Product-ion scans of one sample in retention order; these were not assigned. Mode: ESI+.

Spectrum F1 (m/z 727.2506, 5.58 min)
strong (>30%): 375.124 377.121
medium (5-30%): 376.127
weak (<5%): 378.123

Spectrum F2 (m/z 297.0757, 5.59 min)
strong (>30%): 203.073 238.042 240.038
medium (5-30%): 202.067 220.074 239.045 256.054 257.054 258.049 279.066

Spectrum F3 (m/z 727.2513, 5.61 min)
strong (>30%): 375.124
medium (5-30%): 376.127 377.121
weak (<5%): 378.124

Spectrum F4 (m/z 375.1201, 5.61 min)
strong (>30%): 375.122
medium (5-30%): 64.926 160.113 168.033 216.085 240.036 312.004 317.066 326.779 345.087

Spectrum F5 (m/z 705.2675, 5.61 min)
strong (>30%): 297.079 353.141
medium (5-30%): 238.042 256.052 279.067 284.046 298.081 299.076 354.143 355.138

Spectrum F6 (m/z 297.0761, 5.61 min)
strong (>30%): 203.073 238.040 240.040
medium (5-30%): 175.065 202.064 204.076 239.047 256.053 258.048 279.073

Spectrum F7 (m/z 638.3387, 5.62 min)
strong (>30%): 135.118 299.164 338.174 339.182
medium (5-30%): 66.010 103.140 161.987 168.080 340.186 375.121

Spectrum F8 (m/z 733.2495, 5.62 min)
strong (>30%): 375.123 377.120 378.123
medium (5-30%): 376.125 379.124

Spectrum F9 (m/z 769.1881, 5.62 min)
strong (>30%): 415.061 417.060
medium (5-30%): 243.093 323.021 353.138 359.004 360.997 375.122 416.066 418.063

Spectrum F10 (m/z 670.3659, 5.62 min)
strong (>30%): 299.159 338.169 341.196 638.346 638.433 639.348
medium (5-30%): 135.117 205.073 346.149 439.086

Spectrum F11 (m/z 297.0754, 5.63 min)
strong (>30%): 202.065 203.072 238.042 240.042
medium (5-30%): 200.110 204.077 239.045 256.055 257.055 279.066

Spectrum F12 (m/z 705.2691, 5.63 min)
strong (>30%): 238.041 256.051 284.043 297.080 299.073 353.139
medium (5-30%): 258.049 279.068 286.046 298.079

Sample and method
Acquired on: maXis
Dose: 10 µM
Extract: methanol
Run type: standard
Title: NIH Pharmacologically Active Library
